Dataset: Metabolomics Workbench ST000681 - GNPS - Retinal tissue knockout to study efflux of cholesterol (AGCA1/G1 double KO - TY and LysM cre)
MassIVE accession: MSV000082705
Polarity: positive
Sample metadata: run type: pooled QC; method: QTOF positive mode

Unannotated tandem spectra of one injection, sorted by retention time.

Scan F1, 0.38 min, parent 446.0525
	[112.8963,50]
	[114.8915,22]
	[136.9365,15]
	[139.0470,10]
	[156.8778,16]
	[157.0496,38]
	[157.0965,19]
	[157.1354,7]
	[166.9489,18]
	[167.9530,11]
	[185.9622,21]
	[186.8341,8]
	[190.0805,16]
	[192.0096,17]
	[200.0702,22]
	[201.9344,14]
	[207.9848,8]
	[208.0061,8]
	[244.7867,38]
	[250.0018,9]
	[260.7651,36]
	[265.0203,8]
	[270.8278,25]
	[276.1247,23]
	[295.8719,20]
	[301.8736,7]
	[302.7431,7]
	[317.0524,12]
	[318.7206,32]
	[336.7159,8]
	[348.0828,40]
	[348.1500,8]
	[364.0535,25]
	[392.6515,100]
	[392.6794,13]
	[429.2603,9]

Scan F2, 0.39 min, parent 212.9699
	[112.8934,13]
	[114.8929,100]
	[136.9397,52]
	[212.9716,7]

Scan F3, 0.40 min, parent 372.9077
	[96.9245,3]
	[114.8940,2]
	[136.9394,23]
	[138.9375,37]
	[176.8731,4]
	[202.9686,3]
	[218.9436,9]
	[220.9380,10]
	[234.9170,32]
	[235.9172,2]
	[236.1667,2]
	[236.9135,100]
	[260.7569,4]
	[275.0430,2]
	[284.8048,2]
	[290.9016,67]
	[291.0681,2]
	[300.9463,8]
	[301.1400,3]
	[318.9203,11]
	[319.0952,11]
	[319.1185,3]
	[334.8947,24]
	[335.1037,2]
	[335.1511,8]
	[372.9111,15]

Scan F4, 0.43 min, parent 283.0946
	[107.0863,1]
	[114.9632,5]
	[119.0433,2]
	[119.0502,9]
	[119.0867,3]
	[133.1013,1]
	[135.0792,7]
	[135.0903,3]
	[135.1027,2]
	[136.0868,3]
	[136.9373,3]
	[137.0864,4]
	[138.9357,42]
	[139.0964,10]
	[139.1192,4]
	[195.0402,5]
	[283.0938,100]

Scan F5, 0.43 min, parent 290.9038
	[94.9290,6]
	[96.9245,21]
	[101.0705,2]
	[136.0869,4]
	[137.0860,2]
	[138.9390,18]
	[139.0931,3]
	[139.0997,7]
	[159.0900,2]
	[192.9011,5]
	[212.1334,4]
	[283.0416,7]
	[283.0942,100]
	[283.1267,76]
	[283.1563,13]
	[283.1762,2]
	[283.2092,6]
	[290.9066,70]

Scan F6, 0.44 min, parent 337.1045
	[59.0625,2]
	[136.9395,14]
	[138.9376,9]
	[140.9368,3]
	[176.8749,2]
	[218.9418,54]
	[234.9170,16]
	[236.9159,4]
	[238.9144,4]
	[239.0936,2]
	[255.1010,3]
	[295.0129,7]
	[311.1286,5]
	[316.9191,24]
	[317.0590,2]
	[317.1158,100]
	[337.1047,69]

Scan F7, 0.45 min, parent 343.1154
	[138.9386,4]
	[140.9340,2]
	[153.0360,2]
	[176.8768,4]
	[178.8705,4]
	[180.0546,3]
	[213.0506,4]
	[218.9427,36]
	[234.9150,16]
	[236.9147,7]
	[238.9145,8]
	[245.1145,8]
	[255.0778,2]
	[261.0747,3]
	[261.1104,3]
	[283.0360,3]
	[283.0855,2]
	[292.8874,3]
	[295.0088,9]
	[295.1379,6]
	[302.1453,4]
	[311.1286,6]
	[316.9134,20]
	[317.1147,97]
	[336.8909,3]
	[337.0702,4]
	[337.1029,100]
	[337.1421,17]
	[337.1873,8]
	[343.1151,57]

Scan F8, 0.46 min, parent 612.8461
	[136.9400,20]
	[138.9389,5]
	[176.8739,22]
	[218.9420,62]
	[234.9153,50]
	[236.9161,11]
	[284.8046,5]
	[300.9453,25]
	[316.9196,100]
	[317.0575,6]
	[317.1126,19]
	[332.8912,19]
	[334.8937,11]
	[337.1052,10]
	[343.1122,10]
	[356.8550,9]
	[386.1588,7]
	[398.9218,22]
	[414.8982,21]
	[415.1178,5]
	[415.1630,5]
	[415.1946,6]
	[415.2157,6]
	[416.8897,11]
	[425.1434,7]
	[480.9219,20]
	[496.8948,25]
	[497.1514,5]
	[497.2392,16]
	[514.8633,15]
	[515.0922,5]
	[552.8071,15]
	[578.8904,7]
	[578.9186,15]
	[579.2367,8]
	[579.3365,14]

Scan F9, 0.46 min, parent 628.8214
	[136.9398,19]
	[138.9350,7]
	[176.8735,40]
	[218.9416,61]
	[234.9156,54]
	[236.9160,19]
	[290.8919,7]
	[300.9435,28]
	[308.8453,10]
	[316.9177,100]
	[317.1101,21]
	[318.9178,19]
	[332.8921,34]
	[334.8875,12]
	[337.1288,7]
	[343.1187,10]
	[351.0993,8]
	[356.8550,16]
	[398.9237,13]
	[414.8862,8]
	[414.8995,13]
	[415.0851,7]
	[415.1915,9]
	[416.8914,9]
	[425.1399,8]
	[480.9202,10]
	[480.9405,15]
	[496.9023,18]
	[497.2608,6]
	[514.8526,13]
	[514.8804,14]
	[530.8370,17]
	[552.8082,7]
	[578.8920,13]
	[613.0303,9]
	[613.3032,11]

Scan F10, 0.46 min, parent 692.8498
	[176.8749,42]
	[218.9444,32]
	[234.9156,43]
	[236.9166,25]
	[300.9474,22]
	[316.9205,100]
	[317.1118,17]
	[319.0991,9]
	[332.8992,25]
	[334.8884,17]
	[337.0997,10]
	[343.1528,8]
	[356.8623,9]
	[372.8215,13]
	[398.9219,10]
	[399.1370,13]
	[414.8988,38]
	[414.9192,9]
	[415.2116,9]
	[425.1258,11]
	[425.1426,23]
	[454.8354,10]
	[480.9169,13]
	[480.9411,16]
	[496.8977,21]
	[514.8898,10]
	[530.8340,11]
	[568.7964,17]
	[568.8234,8]
	[578.9061,12]
	[594.8746,8]
	[612.8370,12]
	[612.8566,9]
	[628.8142,9]
	[629.2303,25]
	[629.3014,16]

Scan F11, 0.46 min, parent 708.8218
	[136.9423,17]
	[176.8740,31]
	[218.9409,39]
	[234.9178,74]
	[236.9140,16]
	[300.9413,24]
	[316.9192,100]
	[317.1134,22]
	[323.1295,13]
	[323.1502,15]
	[332.8925,39]
	[334.8891,34]
	[351.1043,28]
	[356.8527,14]
	[372.8265,18]
	[398.9285,14]
	[414.8904,26]
	[416.9006,19]
	[425.1347,84]
	[427.1511,11]
	[432.8605,15]
	[453.1655,74]
	[480.9356,28]
	[496.9000,48]
	[497.1627,12]
	[512.8788,27]
	[514.8495,20]
	[530.8267,13]
	[552.8422,28]
	[578.9022,30]
	[579.2556,27]
	[579.3670,11]
	[594.8880,31]
	[610.8470,22]
	[612.8464,18]
	[629.3070,17]

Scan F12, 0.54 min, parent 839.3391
	[425.1358,55]
	[453.1670,100]
	[839.3412,30]

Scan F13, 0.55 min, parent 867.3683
	[451.7300,4]
	[453.1669,100]
	[454.0582,9]
	[454.2527,4]
	[454.3950,15]
	[454.7221,15]
	[454.8825,11]
	[455.0640,7]
	[867.3717,25]

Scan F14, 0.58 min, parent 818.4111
	[119.0857,9]
	[135.0801,2]
	[267.1224,2]
	[281.1385,6]
	[387.1799,28]
	[404.2071,19]
	[415.2113,100]
	[432.2380,62]
	[445.2311,4]
	[818.4130,27]

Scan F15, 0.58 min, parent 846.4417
	[119.0855,15]
	[135.0803,6]
	[281.1385,17]
	[295.1179,5]
	[397.2014,6]
	[413.8959,3]
	[415.2114,100]
	[432.2378,55]
	[846.4427,36]

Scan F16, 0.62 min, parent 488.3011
	[74.0968,13]
	[437.1925,20]
	[473.2629,100]
	[485.2039,4]
	[485.2665,8]
	[488.2955,25]

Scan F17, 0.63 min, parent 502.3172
	[88.1124,52]
	[437.1946,5]
	[473.2636,27]
	[485.2646,1]
	[488.3012,9]
	[502.3148,100]

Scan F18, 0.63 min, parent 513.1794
	[453.1613,2]
	[471.1650,3]
	[473.2632,11]
	[488.3007,5]
	[502.3146,100]
	[513.1769,21]

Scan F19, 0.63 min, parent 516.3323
	[102.1275,55]
	[379.1053,2]
	[415.2072,3]
	[437.1895,2]
	[453.1574,5]
	[471.1696,6]
	[473.2649,13]
	[488.3033,4]
	[502.3142,100]
	[513.1783,39]
	[513.2979,2]
	[516.3285,44]

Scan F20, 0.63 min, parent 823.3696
	[409.1606,11]
	[415.2204,2]
	[437.1924,100]
	[453.1646,5]
	[473.2619,5]
	[502.3131,49]
	[513.1765,17]
	[516.3296,37]
	[823.3720,35]

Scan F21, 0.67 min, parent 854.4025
	[119.0853,10]
	[120.0892,4]
	[135.0798,4]
	[281.1371,8]
	[282.1417,7]
	[283.1434,2]
	[415.2111,71]
	[416.2147,100]
	[417.2172,67]
	[432.2377,13]
	[433.2380,21]
	[434.2448,13]
	[437.1918,44]
	[438.1960,85]
	[439.1984,88]
	[440.2011,44]
	[848.4442,44]
	[854.4063,68]

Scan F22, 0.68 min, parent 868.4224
	[438.1974,2]
	[451.7286,2]
	[452.7287,2]
	[453.1656,100]
	[454.1699,95]
	[455.0615,3]

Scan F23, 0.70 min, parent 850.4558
	[119.0856,15]
	[120.0891,9]
	[121.0924,2]
	[135.0796,4]
	[136.0828,2]
	[281.1369,5]
	[282.1420,5]
	[283.1426,4]
	[415.2098,34]
	[416.2139,78]
	[417.2173,100]
	[418.2202,74]
	[419.2223,29]
	[432.2372,16]
	[433.2419,39]
	[434.2404,60]
	[435.1729,5]
	[435.2459,41]
	[436.1734,5]
	[436.2491,21]
	[437.1924,33]
	[438.1943,7]
	[453.1680,3]
	[454.1702,2]
	[850.4488,80]

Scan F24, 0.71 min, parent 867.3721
	[451.7290,5]
	[453.1658,100]
	[454.0574,14]
	[454.2540,5]
	[454.3939,21]
	[454.7210,19]
	[454.8818,16]
	[455.0632,9]
	[867.3698,34]

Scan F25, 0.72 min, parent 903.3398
	[453.1674,100]
	[471.1705,2]
	[489.1354,23]
	[867.3636,10]
	[903.3373,30]

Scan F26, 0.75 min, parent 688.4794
	[212.2378,3]
	[274.2744,100]
	[415.2116,10]
	[454.1618,2]
	[514.1855,9]
	[514.3156,8]
	[514.4011,4]
	[517.1921,2]
	[517.2911,5]
	[517.3342,17]
	[688.4804,19]

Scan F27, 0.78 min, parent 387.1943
	[83.0495,3]
	[133.0639,3]
	[171.1139,2]
	[175.0148,43]
	[227.0454,3]
	[230.2465,29]
	[231.0783,6]
	[275.0676,10]
	[313.1198,5]
	[314.1215,17]
	[331.1303,100]
	[339.2038,3]
	[370.1855,23]
	[387.1922,100]

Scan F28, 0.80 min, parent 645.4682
	[230.2475,100]
	[231.2500,16]
	[415.2111,3]
	[429.2284,2]
	[443.2098,2]
	[453.1611,3]
	[460.2647,2]
	[471.1718,2]
	[513.1815,11]

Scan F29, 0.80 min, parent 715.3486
	[230.2458,50]
	[231.2491,17]
	[290.2697,67]
	[301.1435,3]
	[415.2062,5]
	[437.1895,100]
	[453.1549,3]
	[460.2708,2]
	[513.1816,8]
	[644.4400,6]
	[644.4670,7]
	[645.4575,17]
	[704.4883,9]

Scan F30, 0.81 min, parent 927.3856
	[230.2454,16]
	[231.2496,5]
	[290.2684,25]
	[301.1412,4]
	[415.2066,3]
	[437.1918,100]
	[453.1597,8]
	[471.1608,2]
	[513.1231,5]
	[513.1768,57]
	[644.4509,9]
	[645.4532,4]
	[704.5012,5]
	[715.3537,7]
	[867.3586,23]

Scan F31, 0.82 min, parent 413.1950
	[59.0627,2]
	[115.0771,7]
	[119.0855,4]
	[123.0831,2]
	[129.0534,4]
	[133.0647,79]
	[135.0818,3]
	[151.0766,2]
	[157.0997,3]
	[173.1016,2]
	[175.0136,6]
	[212.2398,5]
	[227.0436,3]
	[242.2436,17]
	[255.2025,3]
	[257.0569,12]
	[263.1297,7]
	[272.2564,2]
	[279.1226,23]
	[287.2150,2]
	[290.2687,100]
	[304.3011,67]
	[313.1199,89]
	[369.1821,53]
	[369.2339,3]
	[369.2747,5]
	[396.2471,3]
	[396.2931,5]
	[413.1976,24]

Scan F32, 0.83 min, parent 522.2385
	[175.0153,2]
	[260.9925,4]
	[331.1316,12]
	[337.0250,9]
	[377.0910,5]
	[387.1941,7]
	[393.0858,33]
	[395.1044,13]
	[433.1564,9]
	[449.1479,100]
	[451.1652,42]
	[453.1684,68]
	[466.1809,3]
	[487.2891,7]
	[493.2099,45]
	[510.2399,8]
	[522.2361,18]

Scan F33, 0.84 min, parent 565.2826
	[59.0628,4]
	[260.9930,5]
	[331.1309,4]
	[337.0248,12]
	[387.1904,3]
	[393.0826,41]
	[395.0980,6]
	[433.1564,2]
	[449.1487,100]
	[451.1671,16]
	[453.1650,34]
	[487.2774,3]
	[493.2145,20]
	[509.2129,4]
	[510.2378,4]
	[522.2393,10]
	[565.2786,29]

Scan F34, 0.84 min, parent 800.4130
	[119.0855,17]
	[135.0795,4]
	[260.9928,3]
	[281.1405,6]
	[313.1199,9]
	[331.1294,5]
	[337.0208,10]
	[369.1822,54]
	[386.2081,42]
	[393.0869,31]
	[395.1052,4]
	[415.2117,100]
	[432.2386,39]
	[449.1479,86]
	[451.1639,15]
	[453.1658,26]
	[487.2911,4]
	[493.2092,19]
	[509.2125,7]
	[510.2377,3]
	[522.2380,10]
	[565.2780,45]
	[565.3376,4]
	[800.4122,22]

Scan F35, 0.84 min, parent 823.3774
	[281.1365,6]
	[313.1181,10]
	[337.0207,3]
	[369.1822,48]
	[386.2083,24]
	[393.0833,13]
	[407.1835,3]
	[408.1886,5]
	[409.1715,29]
	[415.2123,85]
	[432.2370,23]
	[433.1541,3]
	[437.1907,100]
	[438.1924,6]
	[439.2004,3]
	[449.1481,39]
	[451.1638,7]
	[453.1647,28]
	[454.1702,5]
	[455.1622,9]
	[493.2132,6]
	[509.2220,3]
	[522.2395,7]
	[565.2827,23]
	[783.3811,2]
	[800.4111,19]
	[823.3807,65]

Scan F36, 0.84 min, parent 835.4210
	[369.1835,10]
	[386.2122,6]
	[393.0903,3]
	[408.1867,3]
	[409.1695,23]
	[415.2102,19]
	[421.2172,78]
	[432.2406,6]
	[437.1941,100]
	[438.1949,5]
	[439.2097,4]
	[449.1499,10]
	[453.1698,11]
	[454.1643,3]
	[455.1664,5]
	[493.2138,2]
	[522.2387,2]
	[565.2796,5]
	[800.4153,7]
	[823.3793,34]
	[835.4158,56]

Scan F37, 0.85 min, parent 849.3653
	[119.0860,4]
	[120.0885,3]
	[287.1462,2]
	[369.1784,3]
	[386.2160,2]
	[409.1752,8]
	[415.2104,20]
	[416.2144,24]
	[417.2175,24]
	[418.2160,15]
	[419.1788,2]
	[420.2014,4]
	[421.1736,3]
	[421.2188,80]
	[432.2375,7]
	[433.2404,8]
	[434.2448,7]
	[435.1598,100]
	[435.2434,3]
	[437.1930,93]
	[439.2303,6]
	[449.1451,3]
	[453.1618,14]
	[455.1618,2]
	[565.2766,3]
	[800.4136,3]
	[823.3799,15]
	[835.4178,45]
	[849.3737,23]

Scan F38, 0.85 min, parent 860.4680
	[119.0854,4]
	[415.2103,18]
	[416.2148,20]
	[417.2192,20]
	[418.2185,10]
	[421.2172,30]
	[429.2258,16]
	[432.2356,4]
	[433.2397,5]
	[434.2465,5]
	[435.1610,100]
	[435.2418,2]
	[437.1937,57]
	[446.2539,12]
	[449.1545,2]
	[453.1693,9]
	[823.3584,3]
	[823.3925,7]
	[835.4147,26]
	[849.3757,14]
	[849.4271,3]
	[849.4573,5]

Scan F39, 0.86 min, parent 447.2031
	[119.0865,7]
	[120.0891,4]
	[133.1014,3]
	[135.0816,5]
	[136.0845,3]
	[165.0325,3]
	[418.2192,23]
	[430.2314,9]
	[435.1582,100]
	[447.2043,13]

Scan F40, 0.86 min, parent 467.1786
	[71.0631,3]
	[133.1017,2]
	[134.1022,2]
	[165.0294,4]
	[297.1281,2]
	[353.1870,5]
	[365.1395,3]
	[391.1412,4]
	[393.0815,2]
	[394.0860,5]
	[418.2219,25]
	[430.2358,16]
	[435.1577,100]
	[435.2718,2]
	[447.2032,22]
	[447.2408,3]
	[447.2713,12]
	[447.3083,2]
	[450.1418,2]
	[467.1836,39]
